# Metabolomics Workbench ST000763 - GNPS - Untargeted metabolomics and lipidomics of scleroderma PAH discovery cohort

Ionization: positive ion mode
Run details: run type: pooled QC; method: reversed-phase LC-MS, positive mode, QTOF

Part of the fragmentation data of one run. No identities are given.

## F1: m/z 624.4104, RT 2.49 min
59.064/13, 100.116/4, 184.070/3, 184.078/5, 524.368/6, 525.370/7, 562.302/5, 562.319/3, 564.351/10, 571.482/6, 589.469/9, 607.459/3, 607.478/4, 624.412/100

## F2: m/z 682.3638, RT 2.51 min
337.024/1, 393.086/1, 525.182/3, 581.242/13, 637.306/26, 682.363/100

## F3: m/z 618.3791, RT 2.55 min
88.077/13, 88.114/32, 119.086/23, 133.065/6, 263.128/9, 307.118/4, 397.202/10, 411.184/6, 531.276/100

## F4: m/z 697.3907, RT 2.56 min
525.181/8, 581.244/33, 637.306/100

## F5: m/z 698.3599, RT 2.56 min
525.177/3, 526.185/5, 581.244/8, 582.246/30, 637.306/9, 638.311/100, 659.285/4, 660.291/3, 698.370/11

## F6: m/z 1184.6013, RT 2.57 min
119.086/3, 397.201/6, 411.182/3, 531.275/100, 548.301/15, 637.304/5, 1184.600/40

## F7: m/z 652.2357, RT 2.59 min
100.115/3, 184.074/9, 185.082/2, 553.350/3, 579.209/2, 592.282/4, 592.470/3, 593.123/5, 635.287/100, 635.393/5, 637.325/2

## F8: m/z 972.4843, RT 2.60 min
525.178/2, 581.243/16, 637.305/100, 638.309/3, 654.333/33, 972.482/26

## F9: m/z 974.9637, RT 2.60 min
581.243/12, 637.305/100, 638.308/11, 639.311/9, 640.320/4, 654.331/19, 655.335/3, 659.285/72, 966.445/4, 974.957/71

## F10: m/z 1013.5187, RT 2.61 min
100.114/3, 581.240/13, 637.306/94, 654.333/23, 736.411/100, 737.414/2, 974.931/9, 1013.518/43

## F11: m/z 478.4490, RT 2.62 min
88.078/15, 88.114/88, 101.115/4, 161.141/4, 324.322/13, 337.277/24, 397.341/9, 397.372/9, 415.361/23, 418.179/26, 425.339/9, 460.386/18, 461.290/12, 478.450/100

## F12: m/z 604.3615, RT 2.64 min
74.098/16, 119.087/4, 133.063/1, 263.136/1, 307.109/2, 397.189/1, 411.183/2, 440.164/2, 482.182/1, 531.278/13, 544.135/2, 569.422/1, 587.459/1, 604.365/100

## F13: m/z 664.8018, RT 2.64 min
100.113/2, 184.071/20, 393.088/4, 525.176/9, 581.234/40, 637.305/100, 654.328/39, 664.800/18

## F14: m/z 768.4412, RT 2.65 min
100.114/1, 115.088/1, 132.115/3, 132.139/21, 238.154/1, 369.186/1, 613.268/5, 659.289/1, 660.302/2, 669.329/23, 708.397/2, 724.452/1, 727.200/1, 768.436/100

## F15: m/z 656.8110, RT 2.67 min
471.121/3, 525.184/4, 526.197/5, 527.182/5, 581.244/14, 582.255/8, 583.247/38, 637.307/41, 638.307/6, 639.317/100, 640.318/9, 654.314/3, 654.341/8, 656.806/15

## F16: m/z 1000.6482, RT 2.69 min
151.098/34, 347.318/49, 364.344/100, 531.266/6, 617.175/2, 654.339/3, 659.286/9, 710.418/4, 956.494/6, 956.512/3, 1000.639/57

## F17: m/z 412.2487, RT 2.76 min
55.058/3, 59.061/2, 83.087/10, 88.113/3, 100.113/86, 133.067/4, 325.284/5, 377.340/2, 395.347/2, 412.250/100

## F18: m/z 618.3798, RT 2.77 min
88.077/16, 88.113/53, 119.086/22, 133.066/5, 263.127/7, 307.115/4, 397.202/11, 411.181/6, 531.275/100

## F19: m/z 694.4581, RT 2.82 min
59.064/3, 100.114/10, 407.263/2, 531.219/2, 577.487/3, 579.535/100, 595.497/5, 634.292/2, 634.447/9, 635.451/2, 656.430/2, 658.445/5, 694.456/58

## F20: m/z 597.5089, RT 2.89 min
59.064/61, 245.226/7, 263.238/11, 279.234/7, 281.246/46, 299.257/14, 317.268/29, 455.137/19, 537.274/17, 544.478/30, 561.486/17, 562.492/100, 579.502/42, 580.494/16

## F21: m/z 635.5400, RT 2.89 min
59.063/16, 97.076/2, 319.188/3, 337.204/8, 353.197/3, 355.217/61, 515.340/2, 536.294/5, 553.253/8, 575.407/6, 579.227/6, 617.459/3, 618.413/3, 635.533/100

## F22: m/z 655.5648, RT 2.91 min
59.063/10, 444.348/3, 526.184/4, 581.242/3, 582.248/18, 620.290/1, 638.306/62, 655.561/100

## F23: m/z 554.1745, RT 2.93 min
207.031/12, 223.064/23, 267.002/20, 281.053/17, 297.081/5, 355.070/72, 371.102/100, 420.186/10, 429.089/4, 519.137/9, 537.164/5, 537.433/5, 552.491/4, 554.181/30

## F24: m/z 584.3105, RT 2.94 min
100.114/47, 133.081/20, 159.082/23, 173.127/23, 175.025/24, 201.131/23, 351.194/66, 357.072/22, 371.222/22, 373.095/20, 439.192/26, 539.264/100, 549.465/54, 567.454/60

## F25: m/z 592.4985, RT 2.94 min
59.063/5, 279.233/10, 283.210/4, 389.336/5, 403.347/6, 433.157/4, 445.319/5, 461.362/4, 521.433/14, 533.282/7, 539.442/21, 557.454/68, 575.312/4, 575.467/100

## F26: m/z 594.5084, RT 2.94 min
277.227/3, 279.232/4, 391.355/10, 405.371/4, 429.397/3, 435.342/3, 449.361/4, 477.406/3, 523.444/9, 541.458/25, 557.675/3, 559.467/100, 577.481/57, 594.504/31

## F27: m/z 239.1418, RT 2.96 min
84.087/7, 105.037/6, 127.049/6, 127.083/3, 128.033/3, 152.068/6, 154.084/3, 155.047/6, 155.091/4, 163.076/20, 170.081/6, 197.089/18, 197.136/10, 239.140/100

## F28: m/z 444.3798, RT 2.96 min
59.063/37, 88.111/2, 100.116/4, 299.167/5, 311.299/5, 315.183/3, 363.354/3, 381.368/3, 399.248/9, 408.393/12, 409.364/5, 427.295/12, 427.379/7, 444.382/100

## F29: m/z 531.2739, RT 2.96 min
111.045/1, 119.086/54, 133.065/11, 135.080/1, 235.149/3, 237.165/1, 243.102/2, 263.128/10, 307.118/5, 397.203/10, 411.183/7, 531.275/100

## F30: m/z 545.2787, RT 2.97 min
165.030/3, 183.041/13, 229.002/31, 379.107/8, 435.170/100, 545.281/37

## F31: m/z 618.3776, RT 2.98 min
88.077/22, 88.114/52, 119.086/18, 133.064/5, 263.131/7, 307.123/3, 397.202/9, 411.179/5, 435.168/4, 531.275/100, 573.320/4

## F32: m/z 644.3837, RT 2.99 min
100.112/4, 119.088/3, 133.088/2, 177.108/2, 183.041/8, 229.003/18, 263.118/4, 379.110/10, 435.170/98, 459.279/7, 531.273/5, 545.280/57, 644.388/100

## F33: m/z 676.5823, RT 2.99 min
83.088/1, 88.110/1, 100.112/18, 184.067/1, 557.175/1, 559.463/2, 577.480/2, 616.178/24, 616.432/5, 617.182/1, 638.405/1, 640.441/2, 674.409/1, 676.585/100

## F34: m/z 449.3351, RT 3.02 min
59.063/100, 117.009/15, 147.024/14, 243.017/52, 365.180/15, 366.209/13, 366.231/19, 389.255/42, 413.330/14, 414.350/23, 417.159/28, 431.359/13, 431.387/21, 432.343/28

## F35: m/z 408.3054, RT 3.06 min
89.061/6, 149.024/100, 167.032/10, 195.123/7, 221.173/16, 250.181/10, 279.165/14, 307.243/25, 367.295/11, 390.224/5, 391.284/44, 391.344/13, 406.291/11, 408.311/67

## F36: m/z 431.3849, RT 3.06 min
57.070/3, 59.064/5, 100.118/17, 101.114/23, 165.086/35, 241.187/7, 329.245/24, 330.247/54, 371.225/8, 371.302/13, 390.251/9, 390.301/17, 413.346/33, 431.387/100

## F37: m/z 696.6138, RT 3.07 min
100.113/9, 281.254/1, 317.273/1, 351.308/45, 352.311/50, 581.541/4, 636.368/1, 636.465/6, 696.611/100

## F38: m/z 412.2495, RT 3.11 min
83.082/4, 100.113/32, 330.237/9, 334.308/3, 351.311/18, 352.314/100, 352.352/4, 395.352/2, 412.252/40

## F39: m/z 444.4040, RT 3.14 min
83.089/2, 100.114/33, 309.212/10, 310.214/26, 323.228/38, 324.231/100, 384.253/21, 384.283/3, 384.300/3, 427.301/2, 444.403/26

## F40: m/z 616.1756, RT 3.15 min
317.264/1, 496.197/1, 498.157/1, 498.279/1, 543.135/1, 557.162/11, 599.522/1, 614.208/1, 616.177/100

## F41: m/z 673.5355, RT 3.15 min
329.244/100, 367.285/19, 389.263/6, 613.507/8, 673.536/74

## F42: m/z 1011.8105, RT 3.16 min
309.212/4, 383.248/2, 653.507/2, 667.518/83, 727.537/13, 1011.811/100

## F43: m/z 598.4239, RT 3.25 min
219.174/100, 220.178/72, 525.317/3, 527.486/3, 545.493/10, 563.502/6, 581.376/12, 581.511/4

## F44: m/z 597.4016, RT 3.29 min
219.174/100, 281.252/4, 319.222/4, 544.479/3, 562.492/17, 579.372/2, 580.377/7, 580.497/7, 597.402/91

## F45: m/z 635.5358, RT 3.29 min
59.063/13, 337.204/2, 355.213/10, 531.245/2, 531.271/1, 536.410/2, 572.395/3, 575.252/1, 575.380/2, 575.390/1, 577.483/2, 599.436/2, 600.509/1, 635.536/100

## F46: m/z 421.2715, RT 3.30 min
112.999/20, 169.026/90, 207.123/3, 256.990/3, 257.002/3, 259.945/3, 314.000/6, 326.040/3, 338.176/7, 338.216/8, 338.954/3, 386.330/40, 404.344/13, 421.273/100

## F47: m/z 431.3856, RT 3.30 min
57.071/3, 59.069/4, 88.113/8, 97.103/4, 100.110/6, 128.953/4, 173.130/2, 181.151/3, 228.193/9, 283.120/6, 371.222/18, 413.326/23, 431.380/100

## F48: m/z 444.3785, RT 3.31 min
59.064/38, 83.087/6, 88.114/6, 100.115/14, 199.065/7, 315.181/11, 323.225/7, 324.227/19, 384.256/24, 384.291/8, 399.249/22, 409.365/10, 427.308/14, 444.381/100

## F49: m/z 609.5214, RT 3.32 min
59.063/14, 59.072/5, 100.112/8, 489.276/7, 505.277/4, 547.251/5, 549.253/6, 549.389/5, 573.402/9, 574.478/4, 574.494/11, 592.371/8, 592.521/8, 609.523/100

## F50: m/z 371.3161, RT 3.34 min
59.064/49, 88.077/18, 88.114/62, 100.114/28, 101.059/24, 101.111/12, 129.055/57, 147.062/26, 209.086/11, 241.182/14, 259.185/31, 284.297/27, 354.204/17, 371.319/100

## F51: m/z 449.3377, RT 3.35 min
59.063/54, 393.061/1, 414.331/8, 432.348/7, 449.337/100

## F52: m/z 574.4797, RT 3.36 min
100.114/5, 277.216/18, 279.231/15, 439.371/2, 460.347/3, 469.360/3, 473.355/4, 487.381/6, 515.307/12, 521.429/5, 539.445/14, 556.443/5, 557.459/86, 574.474/100

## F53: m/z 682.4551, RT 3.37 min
59.063/9, 119.087/3, 307.122/2, 353.185/7, 411.177/3, 525.219/2, 531.274/7, 545.261/2, 581.278/16, 637.344/100, 665.348/13, 682.453/76

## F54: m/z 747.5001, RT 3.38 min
177.091/5, 276.097/13, 294.107/4, 382.141/5, 400.154/5, 438.202/9, 506.191/19, 544.238/6, 562.257/26, 600.309/7, 618.318/72, 674.381/29, 730.443/14, 747.502/100

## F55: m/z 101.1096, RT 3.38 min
54.045/2, 55.057/18, 56.061/32, 59.064/23, 60.046/3, 83.083/2, 83.091/1, 84.091/37, 101.112/100

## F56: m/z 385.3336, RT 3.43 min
57.074/3, 59.060/1, 59.067/1, 88.110/1, 88.114/1, 100.109/3, 101.062/1, 154.164/1, 267.275/2, 286.141/2, 325.223/1, 326.185/2, 368.361/11, 385.333/100

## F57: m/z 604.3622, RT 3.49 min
59.060/2, 74.099/17, 100.116/5, 133.065/1, 161.135/4, 184.073/1, 214.161/1, 324.202/3, 505.423/2, 531.280/2, 544.372/2, 587.331/5, 587.358/3, 604.367/100

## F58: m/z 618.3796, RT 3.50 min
88.077/2, 88.114/18, 100.117/1, 119.087/3, 133.069/1, 263.129/1, 279.131/1, 397.208/3, 411.168/1, 531.273/9, 531.290/4, 559.174/3, 573.314/1, 618.372/100

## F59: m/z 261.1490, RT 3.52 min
98.976/100, 99.978/24, 140.002/19, 141.004/26, 159.000/14, 159.032/24, 160.008/5, 160.037/28, 178.055/7, 200.058/7, 200.930/6, 201.026/4, 201.063/28, 220.093/5

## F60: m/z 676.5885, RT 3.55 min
88.114/2, 100.113/17, 184.073/2, 279.229/3, 378.336/1, 557.166/7, 559.479/4, 577.482/1, 577.509/1, 616.174/59, 616.447/3, 641.508/1, 659.343/2, 676.586/100

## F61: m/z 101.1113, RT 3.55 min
53.040/1, 55.056/14, 55.077/1, 56.061/22, 59.063/22, 60.048/3, 60.058/1, 83.087/3, 84.091/27, 101.112/100

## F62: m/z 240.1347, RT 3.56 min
84.086/8, 85.041/24, 127.087/85, 128.054/7, 149.028/16, 157.136/4, 163.072/5, 180.975/19, 195.125/6, 198.091/12, 198.125/7, 205.097/8, 223.094/5, 240.136/100

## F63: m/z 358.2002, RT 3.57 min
91.054/2, 100.115/3, 149.025/4, 152.061/7, 228.101/2, 256.965/14, 298.306/9, 341.095/100, 358.202/20

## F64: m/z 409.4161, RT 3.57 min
55.057/4, 71.088/4, 100.113/52, 127.088/4, 149.024/100, 150.026/54, 167.036/14, 168.038/4, 279.164/7, 280.162/9, 349.232/3, 392.289/100, 392.345/4, 409.416/37

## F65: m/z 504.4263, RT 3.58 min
59.064/6, 88.076/5, 88.114/6, 149.026/3, 164.085/3, 165.092/8, 324.245/3, 337.210/4, 421.211/5, 428.365/100, 446.374/50, 469.356/13, 487.278/7, 504.428/56

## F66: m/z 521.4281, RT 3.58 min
59.064/7, 74.099/6, 127.086/15, 130.159/4, 165.088/17, 184.073/18, 341.226/12, 427.341/40, 445.369/31, 445.390/21, 504.276/29, 504.304/15, 504.334/22, 521.429/100

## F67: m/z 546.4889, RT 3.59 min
83.089/7, 100.113/71, 101.112/4, 428.359/6, 429.370/17, 446.370/7, 447.376/6, 487.290/15, 512.346/16, 528.405/4, 529.358/5, 529.387/6, 529.428/4, 546.483/100

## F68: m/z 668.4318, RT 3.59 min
100.112/5, 119.086/4, 297.125/3, 353.192/10, 529.067/2, 539.224/2, 569.332/8, 569.381/9, 595.293/11, 608.318/3, 633.515/4, 651.360/100, 668.438/89

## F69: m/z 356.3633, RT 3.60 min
59.063/100, 88.110/15, 100.114/18, 102.126/9, 121.098/9, 161.095/17, 201.154/10, 227.130/44, 249.180/20, 253.141/14, 338.343/16, 338.362/9, 339.325/30, 356.367/90

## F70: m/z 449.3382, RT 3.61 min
59.063/61, 366.217/7, 449.338/100

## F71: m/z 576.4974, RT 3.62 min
88.111/3, 119.088/5, 133.062/3, 277.221/3, 279.232/38, 291.237/3, 447.339/3, 523.443/6, 523.460/3, 531.272/26, 541.457/14, 558.461/4, 559.469/100, 576.494/99

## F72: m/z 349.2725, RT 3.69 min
98.984/3, 123.050/3, 167.118/3, 183.079/3, 205.106/6, 207.146/4, 248.134/3, 248.174/3, 266.120/4, 296.924/3, 306.246/4, 331.958/5, 332.005/3, 349.272/100

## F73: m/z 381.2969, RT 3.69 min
127.092/6, 154.929/4, 172.938/13, 172.946/8, 200.977/7, 214.989/4, 260.931/9, 260.954/9, 280.151/5, 320.978/7, 321.209/12, 339.187/7, 364.316/10, 381.296/100

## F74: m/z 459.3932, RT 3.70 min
59.064/100, 88.111/5, 100.117/55, 101.111/12, 347.167/14, 399.159/15, 441.376/40, 459.387/63, 459.399/96

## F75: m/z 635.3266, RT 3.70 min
163.110/2, 215.139/1, 219.179/3, 223.054/2, 241.193/2, 271.206/2, 279.112/4, 361.092/3, 411.072/2, 417.161/5, 467.140/6, 523.196/20, 579.262/21, 635.324/100

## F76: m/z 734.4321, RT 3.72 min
100.112/4, 184.076/2, 219.175/1, 391.269/1, 523.210/1, 579.252/2, 579.270/3, 616.177/20, 635.325/18, 638.152/1, 674.224/6, 717.436/2, 734.428/100

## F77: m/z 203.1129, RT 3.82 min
83.000/68, 84.000/5, 100.116/10, 101.008/94, 111.003/11, 125.022/6, 128.969/24, 143.018/25, 143.032/6, 143.056/100, 161.090/39

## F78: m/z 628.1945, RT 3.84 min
207.033/7, 223.064/22, 241.075/3, 266.999/16, 281.052/17, 297.084/7, 341.019/19, 355.071/92, 371.103/100, 429.091/16, 445.122/27, 593.166/8, 611.170/5, 628.198/66

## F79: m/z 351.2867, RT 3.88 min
84.083/5, 126.095/7, 127.088/11, 167.075/4, 196.146/5, 197.131/9, 209.163/8, 244.940/6, 250.155/5, 268.165/7, 268.242/5, 309.191/7, 309.226/5, 351.287/100

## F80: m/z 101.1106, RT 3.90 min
54.044/1, 55.058/15, 55.087/1, 56.062/22, 59.063/29, 60.044/1, 60.051/2, 83.088/2, 84.091/27, 84.111/1, 101.111/100

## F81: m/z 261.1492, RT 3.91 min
98.975/100, 99.980/26, 140.003/38, 141.009/30, 158.995/19, 159.031/17, 159.994/19, 160.007/12, 160.037/24, 200.021/11, 200.061/19, 201.060/50, 220.095/9, 226.160/12

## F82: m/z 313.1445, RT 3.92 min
65.045/5, 91.055/97, 100.111/5, 102.089/8, 121.024/2, 149.023/100, 205.087/23, 239.063/5, 252.991/3, 296.220/3, 313.145/47

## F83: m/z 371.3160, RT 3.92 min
59.063/68, 59.075/20, 88.109/14, 100.110/33, 111.047/14, 129.052/43, 198.166/13, 241.183/28, 259.194/24, 312.328/16, 326.316/43, 354.342/17, 355.055/22, 371.312/100

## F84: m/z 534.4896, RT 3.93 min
100.113/77, 143.115/9, 143.152/25, 144.117/12, 144.160/8, 340.976/12, 369.001/8, 397.049/57, 439.131/67, 474.320/14, 499.211/15, 517.235/85, 517.362/20, 534.495/100

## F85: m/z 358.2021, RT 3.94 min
152.059/4, 165.069/7, 196.922/3, 228.098/4, 247.058/3, 251.045/2, 256.967/16, 313.329/3, 341.094/100

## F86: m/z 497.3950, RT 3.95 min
59.064/23, 100.111/3, 133.091/2, 184.077/6, 185.083/1, 283.173/3, 284.178/3, 377.207/6, 415.267/15, 441.260/3, 462.398/3, 480.357/1, 480.403/3, 497.396/100

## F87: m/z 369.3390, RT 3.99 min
59.064/5, 85.069/9, 88.113/10, 100.111/3, 113.042/4, 155.082/4, 166.081/4, 214.160/4, 247.248/6, 270.142/6, 310.169/19, 324.326/100, 339.330/7, 369.341/70

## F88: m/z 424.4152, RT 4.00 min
100.113/100, 101.112/11, 133.087/12, 208.169/22, 226.179/11, 239.154/49, 323.215/19, 325.218/10, 325.285/85, 325.326/10, 325.346/10, 407.279/17, 407.334/50, 424.416/65

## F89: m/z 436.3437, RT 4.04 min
71.087/3, 113.132/3, 149.023/58, 167.034/10, 261.150/3, 279.159/10, 353.196/1, 391.286/65, 419.312/2, 436.340/100

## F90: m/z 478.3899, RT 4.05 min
88.077/17, 88.113/100

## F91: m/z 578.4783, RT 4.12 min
100.113/5, 279.195/4, 279.234/3, 280.238/3, 293.215/3, 335.261/3, 391.323/4, 419.352/15, 461.363/11, 479.374/79, 525.463/7, 543.478/21, 561.487/80, 578.484/100
